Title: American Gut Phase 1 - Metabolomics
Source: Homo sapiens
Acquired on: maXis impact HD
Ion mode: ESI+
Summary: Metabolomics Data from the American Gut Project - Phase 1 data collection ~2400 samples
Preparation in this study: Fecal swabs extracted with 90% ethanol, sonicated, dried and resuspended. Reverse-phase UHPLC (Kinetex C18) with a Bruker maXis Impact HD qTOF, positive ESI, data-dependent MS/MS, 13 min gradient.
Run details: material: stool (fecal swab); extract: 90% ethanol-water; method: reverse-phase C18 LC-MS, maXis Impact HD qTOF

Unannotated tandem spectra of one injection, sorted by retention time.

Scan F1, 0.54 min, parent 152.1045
[89.038, 3] / [89.055, 2] / [104.999, 2] / [110.006, 3] / [121.026, 3] / [121.062, 100] / [126.022, 2] / [137.028, 2] / [152.105, 39]

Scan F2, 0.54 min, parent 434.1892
[84.078, 8] / [120.060, 7] / [124.072, 7] / [126.056, 7] / [130.086, 9] / [145.058, 9] / [146.025, 7] / [169.096, 15] / [177.156, 7] / [182.049, 7] / [186.141, 7] / [197.089, 8] / [201.071, 9] / [202.183, 8] / [237.169, 7] / [248.946, 7] / [252.024, 9] / [261.016, 10] / [266.107, 9] / [272.119, 8] / [286.071, 8] / [290.157, 8] / [323.158, 18] / [331.077, 8] / [344.080, 8] / [352.168, 11] / [432.190, 8] / [434.191, 100]

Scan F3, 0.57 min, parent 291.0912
[82.058, 9] / [86.095, 10] / [114.053, 10] / [124.047, 10] / [127.031, 11] / [128.067, 10] / [128.104, 9] / [129.111, 10] / [140.063, 9] / [146.999, 11] / [157.126, 8] / [175.107, 10] / [177.012, 16] / [187.145, 11] / [188.034, 9] / [194.061, 10] / [194.208, 11] / [208.997, 8] / [212.088, 15] / [237.159, 24] / [246.127, 11] / [260.030, 9] / [272.137, 10] / [273.055, 9] / [273.091, 9] / [273.115, 9] / [273.172, 9] / [291.091, 100]

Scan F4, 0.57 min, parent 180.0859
[89.003, 10] / [95.024, 11] / [101.949, 9] / [102.895, 10] / [111.039, 8] / [121.072, 6] / [134.012, 12] / [145.972, 10] / [148.065, 9] / [150.057, 9] / [153.039, 5] / [164.056, 6] / [168.955, 6] / [169.045, 24] / [180.086, 100]

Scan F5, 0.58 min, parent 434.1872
[127.086, 4] / [130.063, 2] / [158.078, 2] / [159.051, 4] / [169.096, 11] / [193.043, 2] / [196.072, 3] / [201.072, 3] / [216.986, 3] / [217.102, 2] / [218.098, 3] / [229.033, 2] / [240.171, 4] / [267.187, 2] / [272.110, 4] / [279.047, 5] / [299.933, 2] / [316.040, 3] / [319.195, 3] / [321.110, 3] / [323.156, 4] / [324.154, 2] / [332.051, 2] / [392.178, 5] / [416.134, 3] / [416.168, 2] / [432.193, 4] / [434.186, 100]

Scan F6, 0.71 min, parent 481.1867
[120.080, 8] / [133.049, 10] / [145.036, 6] / [148.038, 6] / [196.938, 7] / [204.975, 9] / [205.099, 7] / [233.032, 7] / [240.090, 8] / [247.059, 7] / [268.941, 7] / [293.104, 6] / [300.039, 7] / [315.136, 10] / [318.969, 8] / [319.025, 8] / [321.199, 8] / [330.099, 8] / [355.137, 10] / [357.975, 7] / [358.110, 7] / [384.318, 10] / [449.196, 9] / [451.483, 9] / [478.210, 11] / [479.147, 10] / [479.255, 8] / [481.188, 100]

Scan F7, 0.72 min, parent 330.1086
[97.021, 8] / [110.059, 9] / [120.078, 9] / [134.096, 8] / [139.010, 9] / [142.989, 8] / [162.089, 13] / [166.088, 26] / [167.089, 10] / [184.042, 11] / [191.037, 11] / [199.029, 11] / [215.034, 9] / [247.140, 11] / [249.078, 11] / [250.135, 9] / [260.164, 8] / [264.122, 13] / [271.126, 9] / [283.064, 10] / [292.118, 15] / [310.128, 74] / [311.131, 12] / [312.130, 8] / [321.090, 20] / [328.138, 32] / [328.218, 9] / [330.105, 100]

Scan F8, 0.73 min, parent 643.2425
[128.984, 8] / [153.038, 9] / [224.014, 9] / [232.020, 8] / [279.102, 7] / [290.906, 9] / [293.015, 7] / [301.025, 13] / [312.095, 7] / [322.162, 8] / [324.977, 7] / [332.964, 6] / [334.082, 6] / [354.990, 9] / [388.030, 8] / [389.070, 11] / [401.448, 6] / [405.077, 6] / [423.159, 6] / [453.033, 6] / [471.107, 6] / [495.654, 6] / [550.061, 6] / [576.916, 10] / [591.175, 6] / [640.233, 6] / [640.569, 7] / [643.239, 100]

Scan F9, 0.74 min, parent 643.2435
[185.117, 5] / [186.077, 8] / [200.006, 5] / [204.101, 5] / [219.136, 5] / [247.041, 4] / [270.080, 5] / [287.021, 6] / [300.057, 5] / [300.095, 6] / [321.100, 5] / [330.108, 6] / [337.948, 5] / [339.094, 8] / [423.218, 6] / [455.172, 5] / [481.179, 8] / [486.083, 6] / [498.058, 5] / [515.578, 5] / [531.068, 6] / [559.208, 7] / [564.138, 6] / [576.161, 6] / [583.216, 5] / [584.230, 6] / [625.248, 5] / [643.242, 100]

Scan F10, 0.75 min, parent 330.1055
[105.071, 28] / [116.066, 29] / [117.054, 26] / [118.081, 32] / [132.079, 25] / [139.025, 24] / [143.062, 28] / [172.040, 27] / [178.076, 24] / [190.044, 31] / [192.058, 26] / [198.118, 29] / [203.002, 28] / [217.109, 24] / [219.101, 28] / [229.079, 36] / [246.114, 37] / [249.080, 25] / [251.045, 26] / [251.118, 30] / [258.085, 39] / [259.048, 46] / [288.077, 36] / [292.122, 100] / [295.101, 24] / [310.124, 77] / [321.104, 59] / [328.203, 25]

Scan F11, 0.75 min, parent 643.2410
[110.063, 5] / [192.030, 7] / [192.987, 6] / [216.090, 6] / [235.080, 6] / [240.074, 6] / [243.017, 6] / [255.095, 5] / [305.152, 7] / [320.950, 6] / [321.096, 12] / [330.104, 10] / [333.039, 5] / [337.027, 6] / [339.954, 7] / [342.992, 9] / [411.104, 12] / [423.149, 11] / [461.170, 6] / [481.198, 8] / [503.015, 6] / [516.120, 6] / [526.636, 6] / [553.147, 7] / [564.665, 6] / [583.217, 9] / [624.349, 9] / [643.238, 100]

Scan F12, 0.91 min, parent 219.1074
[116.069, 19] / [117.070, 9] / [118.920, 6] / [125.964, 7] / [130.062, 7] / [134.956, 9] / [136.076, 15] / [141.050, 7] / [146.026, 11] / [152.981, 12] / [155.077, 7] / [159.016, 7] / [168.960, 7] / [169.046, 9] / [194.940, 8] / [201.118, 7] / [212.954, 7] / [214.010, 7] / [217.102, 100] / [219.107, 75]
